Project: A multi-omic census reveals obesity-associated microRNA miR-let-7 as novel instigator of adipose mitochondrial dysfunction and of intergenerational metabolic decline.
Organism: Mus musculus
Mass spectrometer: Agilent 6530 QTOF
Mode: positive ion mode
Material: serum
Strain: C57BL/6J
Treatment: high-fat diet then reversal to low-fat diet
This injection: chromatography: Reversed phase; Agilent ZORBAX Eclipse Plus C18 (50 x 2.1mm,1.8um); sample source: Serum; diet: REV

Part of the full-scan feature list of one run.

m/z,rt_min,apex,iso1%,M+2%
664.457,8.02,9.2e2,-,-
352.338,8.02,9.1e2,-,-
333.300,8.02,7.7e2,-,-
899.437,8.02,6.8e2,-,-
130.159,8.02,1.9e3,-,-
276.166,8.02,1.7e3,-,-
417.299,8.02,1.5e3,-,-
421.486,8.02,1.1e3,-,-
748.413,8.02,7.6e2,-,-
85.102,8.03,4.1e3,10,-
158.154,8.03,2.7e3,-,-
447.345,8.03,2.6e3,44,-
114.068,8.03,1.7e3,-,-
350.326,8.03,1.6e3,-,-
391.283,8.03,1.4e3,-,-
239.152,8.03,7.2e2,-,-
663.455,8.04,1.2e3,-,-
167.034,8.04,9.7e2,-,-
438.382,8.05,9.2e2,-,-
263.079,8.06,7.3e2,-,-
64.082,8.06,7.7e2,-,-
429.322,8.08,9.1e2,-,-
383.200,8.08,7.1e2,-,-
434.333,8.09,1.9e3,-,-
444.314,8.09,7.2e2,-,-
429.310,8.11,9.3e2,-,-
457.287,8.11,1.0e3,-,-
114.070,8.11,8.9e2,-,-
184.983,8.13,7.8e2,-,-
104.107,8.14,2.0e3,-,-
227.125,8.15,2.5e3,-,-
566.885,8.15,2.5e3,-,-
1042.795,8.15,9.5e2,-,-
678.483,8.15,7.5e2,-,-
355.280,8.16,1.6e3,-,-
974.810,8.16,1.0e3,-,-
770.850,8.16,1.6e3,-,-
702.863,8.16,1.6e3,-,-
498.902,8.17,2.3e3,-,-
383.205,8.17,7.0e2,-,-
362.929,8.17,3.3e3,-,-
430.914,8.17,3.0e3,-,-
838.840,8.17,1.4e3,-,-
997.694,8.17,1.0e3,69,-
941.706,8.17,9.2e2,-,-
983.713,8.17,7.2e2,76,-
294.939,8.18,2.2e3,-,-
899.442,8.18,2.2e3,61,60
634.877,8.18,2.1e3,-,-
906.830,8.18,1.2e3,-,-
487.167,8.18,6.9e2,-,-
362.926,8.18,2.8e3,-,-
427.252,8.18,1.8e3,-,-
135.003,8.18,1.5e3,-,-
273.169,8.18,7.5e2,-,-
114.069,8.19,7.4e2,-,-
393.209,8.19,6.9e2,-,-
311.928,8.19,1.5e3,-,-
379.912,8.19,1.3e3,-,-
64.104,8.19,1.2e3,-,-
515.889,8.19,9.9e2,-,-
216.922,8.19,9.5e2,-,-
457.295,8.19,9.3e2,-,-
349.181,8.19,8.2e2,-,-
685.429,8.19,7.1e2,-,-
396.907,8.20,1.1e3,-,-
532.875,8.20,8.8e2,-,-
331.095,8.20,1.3e3,-,-
481.879,8.20,9.9e2,-,-
181.948,8.21,2.2e3,-,-
455.308,8.21,1.9e3,-,-
413.897,8.21,1.3e3,-,-
430.887,8.21,1.2e3,-,-
328.918,8.21,1.0e3,-,-
619.432,8.21,8.7e2,-,-
331.201,8.21,7.0e2,-,-
175.954,8.22,2.9e3,-,-
260.932,8.22,2.8e3,-,-
345.907,8.22,2.1e3,-,-
771.481,8.22,7.4e2,57,-
247.883,8.22,1.6e3,-,-
269.864,8.22,8.9e2,-,-
683.424,8.22,7.0e2,-,-
162.906,8.23,3.3e3,-,-
575.409,8.23,1.0e3,-,-
173.077,8.23,1.0e3,-,-
250.902,8.23,9.7e2,-,-
261.129,8.23,2.4e3,25,-
165.924,8.23,1.9e3,-,-
233.911,8.23,1.6e3,-,-
531.380,8.23,1.5e3,-,-
413.270,8.23,8.5e2,-,-
64.977,8.23,7.7e2,-,-
727.451,8.23,7.5e2,-,-
282.073,8.23,7.0e2,-,-
82.945,8.24,2.8e3,-,-
485.192,8.24,1.8e3,-,-
901.413,8.24,2.0e3,46,-
941.700,8.24,6.8e2,-,-
379.113,8.25,3.5e3,-,-
218.918,8.25,2.4e3,-,-
104.107,8.25,2.4e3,-,-
352.894,8.25,2.1e3,-,-
447.097,8.25,1.9e3,-,-
420.881,8.25,1.7e3,-,-
488.870,8.25,1.6e3,-,-
515.083,8.25,1.3e3,-,-
487.359,8.25,1.2e3,-,-
135.003,8.25,1.1e3,-,-
284.909,8.25,9.4e2,-,-
118.122,8.25,6.8e2,-,-
411.116,8.25,2.5e3,-,-
556.855,8.25,1.7e3,-,-
399.304,8.25,1.6e3,23,-
194.117,8.25,1.4e3,-,-
692.830,8.25,1.4e3,-,-
624.842,8.25,1.3e3,-,-
760.815,8.25,1.3e3,-,-
487.352,8.25,1.2e3,-,-
1032.762,8.25,9.8e2,-,-
896.791,8.25,9.4e2,-,-
343.130,8.26,3.4e3,24,-
479.104,8.26,1.5e3,-,-
907.820,8.27,6.9e2,65,-
499.903,8.27,1.0e3,-,-
839.844,8.27,1.0e3,-,-
1008.808,8.27,8.5e2,-,-
940.821,8.27,7.2e2,-,-
997.697,8.27,7.1e2,-,-
990.789,8.28,8.1e2,-,-
215.126,8.28,3.5e3,11,-
355.155,8.28,1.3e3,-,-
363.927,8.28,9.1e2,-,-
217.106,8.28,8.4e2,-,-
363.935,8.29,9.0e2,-,-
106.951,8.29,8.4e2,-,-
629.097,8.29,2.7e3,27,-
765.067,8.29,1.4e3,-,-
969.033,8.29,8.4e2,-,-
561.110,8.30,3.3e3,21,-
765.074,8.30,1.5e3,-,-
446.887,8.30,1.5e3,-,-
833.059,8.30,1.3e3,-,-
514.875,8.30,1.2e3,-,-
901.045,8.30,1.1e3,-,-
582.859,8.30,1.1e3,-,-
650.848,8.30,8.9e2,-,-
1037.020,8.30,8.3e2,-,-
697.084,8.31,1.9e3,36,-
359.149,8.31,1.1e3,-,-
854.814,8.31,9.6e2,-,-
786.823,8.32,1.1e3,-,-
242.926,8.32,3.1e3,-,-
922.790,8.32,1.1e3,-,-
174.937,8.32,7.0e2,-,-
399.182,8.33,2.1e3,-,-
149.128,8.33,1.3e3,-,-
467.170,8.33,9.9e2,-,-
718.839,8.33,8.9e2,-,-
339.158,8.33,1.7e3,-,-
273.166,8.33,1.6e3,-,-
310.914,8.33,7.1e2,-,-
407.146,8.34,8.3e2,-,-
421.221,8.34,2.4e3,-,-
575.126,8.34,1.8e3,-,-
443.207,8.34,1.4e3,-,-
378.899,8.34,1.4e3,-,-
336.311,8.34,1.3e3,-,-
443.316,8.34,1.1e3,-,-
719.339,8.34,7.8e2,-,-
130.159,8.35,4.1e3,15,-
439.153,8.35,3.5e3,25,-
507.138,8.35,2.6e3,21,-
121.140,8.35,1.4e3,-,-
643.110,8.35,1.4e3,-,-
711.095,8.35,9.5e2,-,-
582.863,8.35,8.4e2,-,-
147.984,8.35,8.2e2,-,-
779.081,8.35,8.1e2,-,-
434.198,8.35,1.6e3,-,-
380.338,8.35,1.0e3,-,-
310.910,8.35,8.4e2,-,-
178.121,8.35,7.2e2,-,-
350.325,8.35,7.2e2,-,-
487.238,8.35,7.0e2,-,-
304.298,8.36,3.5e3,24,-
122.094,8.36,2.4e3,-,-
182.189,8.36,1.8e3,-,-
331.209,8.36,1.6e3,-,-
356.354,8.36,1.2e3,-,-
106.086,8.36,8.7e2,-,-
431.925,8.36,8.1e2,-,-
274.275,8.36,3.0e3,-,-
290.266,8.36,1.1e3,-,-
200.237,8.36,1.1e3,-,-
121.169,8.36,8.5e2,-,-
270.312,8.36,7.0e2,-,-
332.329,8.37,1.6e3,-,-
478.319,8.37,9.3e2,-,-
915.407,8.38,8.7e2,-,-
118.086,8.38,1.3e3,-,-
458.278,8.39,1.8e3,48,-
114.067,8.40,1.3e3,-,-
371.317,8.40,7.1e2,-,-
312.362,8.41,1.6e3,-,-
227.127,8.41,1.1e3,-,-
100.154,8.41,9.3e2,-,-
900.445,8.41,6.9e2,-,-
894.486,8.42,1.2e3,-,-
195.123,8.43,8.8e2,-,-
645.472,8.43,8.1e2,-,-
388.395,8.43,2.0e3,-,-
121.140,8.43,1.6e3,-,-
122.092,8.43,1.3e3,-,-
758.223,8.43,7.4e2,-,-
85.101,8.44,2.8e3,-,-
227.123,8.44,1.2e3,-,-
150.026,8.44,1.0e3,-,-
480.239,8.44,9.3e2,-,-
167.032,8.44,8.9e2,-,-
473.278,8.44,8.8e2,-,-
393.298,8.44,6.9e2,-,-
59.061,8.44,1.1e3,-,-
443.309,8.45,1.7e3,-,-
149.123,8.45,7.5e2,-,-
71.086,8.45,3.8e3,-,-
293.175,8.45,3.6e3,-,-
455.299,8.45,2.2e3,29,-
703.480,8.45,7.2e2,-,-
335.220,8.46,1.2e3,-,-
392.288,8.46,8.3e2,-,-
261.132,8.46,8.0e2,-,-
983.728,8.46,6.8e2,-,-
447.348,8.46,2.0e3,39,-
459.276,8.46,9.6e2,-,-
974.817,8.46,8.1e2,-,-
418.304,8.46,6.8e2,-,-
861.610,8.47,9.3e2,-,-
485.188,8.47,1.0e3,-,-
121.172,8.47,9.2e2,-,-
446.884,8.48,7.5e2,-,-
678.476,8.49,7.5e2,-,-
420.478,8.49,3.8e3,-,-
458.282,8.49,2.0e3,-,-
623.451,8.49,9.8e2,-,-
471.264,8.49,8.4e2,-,-
284.330,8.50,7.6e2,-,-
443.307,8.50,1.7e3,-,-
915.415,8.50,7.6e2,-,-
455.292,8.51,1.9e3,37,-
270.977,8.51,7.7e2,-,-
294.940,8.51,1.6e3,-,-
703.476,8.51,9.6e2,-,-
270.282,8.51,6.9e2,-,-
150.026,8.52,1.1e3,-,-
121.140,8.52,2.1e3,-,-
377.229,8.52,8.8e2,-,-
294.182,8.52,8.4e2,-,-
450.325,8.52,8.3e2,-,-
399.216,8.52,7.9e2,-,-
448.357,8.52,7.9e2,-,-
328.384,8.52,6.9e2,-,-
421.480,8.53,7.6e2,-,-
147.075,8.54,7.5e2,-,-
410.475,8.54,7.0e2,-,-
447.346,8.55,2.4e3,-,-
770.852,8.55,1.2e3,-,-
900.443,8.55,9.7e2,-,-
405.302,8.55,9.6e2,-,-
473.269,8.55,9.5e2,-,-
417.300,8.56,1.8e3,-,-
273.166,8.56,7.0e2,-,-
340.359,8.56,1.8e3,-,-
249.206,8.56,1.3e3,-,-
184.984,8.57,7.1e2,-,-
276.168,8.57,1.4e3,-,-
601.443,8.57,9.0e2,67,-
501.160,8.59,1.0e3,-,-
422.326,8.59,1.7e3,-,-
57.071,8.59,1.3e3,-,-
158.154,8.59,7.3e2,-,-
455.300,8.60,1.8e3,-,-
435.331,8.60,9.6e2,-,-
294.183,8.60,8.7e2,-,-
261.130,8.60,7.1e2,-,-
298.343,8.60,7.1e2,-,-
352.337,8.61,1.1e3,28,-
473.267,8.61,9.4e2,-,-
391.285,8.61,1.6e3,-,-
426.308,8.61,8.1e2,-,-
124.086,8.62,6.9e2,-,-
145.114,8.62,9.5e2,-,-
263.077,8.63,8.3e2,-,-
579.428,8.63,7.0e2,-,-
362.924,8.65,2.0e3,-,-
664.453,8.65,8.5e2,-,-
998.697,8.65,7.9e2,-,-
135.004,8.65,7.6e2,-,-
294.179,8.65,8.5e2,-,-
143.033,8.66,3.4e3,-,-
122.093,8.66,1.5e3,-,-
455.301,8.67,2.0e3,-,-
122.090,8.67,1.6e3,-,-
722.507,8.67,1.1e3,-,-
150.028,8.67,1.1e3,-,-
999.694,8.67,7.9e2,57,-
343.296,8.67,7.7e2,-,-
473.274,8.67,6.8e2,-,-
471.260,8.68,1.0e3,-,-
128.150,8.68,7.7e2,-,-
443.303,8.68,1.6e3,26,-
147.078,8.68,8.9e2,-,-
678.480,8.68,7.5e2,-,-
407.207,8.68,7.1e2,-,-
167.033,8.68,7.0e2,-,-
293.174,8.69,3.7e3,-,-
242.925,8.69,1.3e3,-,-
459.280,8.69,8.7e2,47,-
274.274,8.70,7.5e2,-,-
984.715,8.70,6.8e2,-,-
182.191,8.70,1.0e3,-,-
328.385,8.70,7.0e2,-,-
121.168,8.72,9.8e2,-,-
838.843,8.72,7.7e2,-,-
983.714,8.72,8.9e2,-,-
426.316,8.72,7.4e2,-,-
393.293,8.72,7.0e2,-,-
438.502,8.73,1.1e3,-,-
158.158,8.73,8.5e2,-,-
997.690,8.73,9.6e2,-,-
383.206,8.74,1.3e3,-,-
114.070,8.74,8.5e2,-,-
257.303,8.75,1.0e3,-,-
195.125,8.75,7.8e2,-,-
124.085,8.75,7.2e2,-,-
342.373,8.75,1.4e3,-,-
894.486,8.75,8.2e2,-,-
408.370,8.75,7.1e2,-,-
121.140,8.76,1.5e3,-,-
304.298,8.76,8.8e2,-,-
434.199,8.76,7.4e2,-,-
501.164,8.76,9.5e2,-,-
459.278,8.76,7.6e2,-,-
452.396,8.76,7.5e2,-,-
468.420,8.77,2.7e3,43,-
145.112,8.77,1.0e3,-,-
178.124,8.77,7.3e2,-,-
1013.675,8.77,9.1e2,-,-
340.358,8.78,1.9e3,-,-
634.878,8.78,1.4e3,-,-
147.078,8.78,9.3e2,-,-
229.272,8.78,9.1e2,-,-
480.239,8.78,1.3e3,-,-
368.425,8.78,9.2e2,-,-
810.555,8.78,7.8e2,-,-
448.355,8.79,7.0e2,-,-
118.119,8.79,7.1e2,-,-
273.165,8.79,6.9e2,-,-
178.120,8.79,6.8e2,-,-
999.692,8.80,8.0e2,-,-
598.624,8.80,7.7e2,-,-
861.621,8.81,8.0e2,-,-
405.305,8.81,9.1e2,-,-
349.235,8.81,7.0e2,-,-
340.361,8.82,1.7e3,-,-
121.171,8.82,8.6e2,-,-
100.183,8.82,8.2e2,-,-
184.987,8.82,8.7e2,-,-
406.204,8.83,1.7e3,-,-
443.305,8.83,1.7e3,-,-
227.126,8.83,1.6e3,-,-
480.232,8.83,1.4e3,-,-
458.289,8.84,1.2e3,-,-
634.875,8.84,1.1e3,-,-
999.698,8.84,7.3e2,-,-
147.078,8.85,9.8e2,-,-
273.172,8.86,7.6e2,-,-
448.353,8.86,8.5e2,-,-
417.302,8.87,1.6e3,-,-
452.518,8.87,1.2e3,34,-
195.124,8.87,1.0e3,-,-
403.234,8.87,9.9e2,-,-
114.068,8.87,9.6e2,-,-
128.151,8.87,7.8e2,-,-
158.155,8.87,8.5e2,-,-
496.419,8.87,7.0e2,-,-
391.284,8.88,1.3e3,-,-
294.942,8.88,9.1e2,-,-
135.001,8.88,8.0e2,-,-
408.368,8.88,6.9e2,-,-
150.026,8.88,1.1e3,-,-
435.333,8.88,9.9e2,-,-
468.411,8.88,7.0e2,-,-
455.303,8.89,1.7e3,-,-
121.140,8.89,1.4e3,-,-
443.309,8.89,1.2e3,-,-
435.340,8.89,9.2e2,-,-
426.308,8.89,9.1e2,-,-
425.215,8.90,1.4e3,-,-
352.337,8.90,1.1e3,-,-
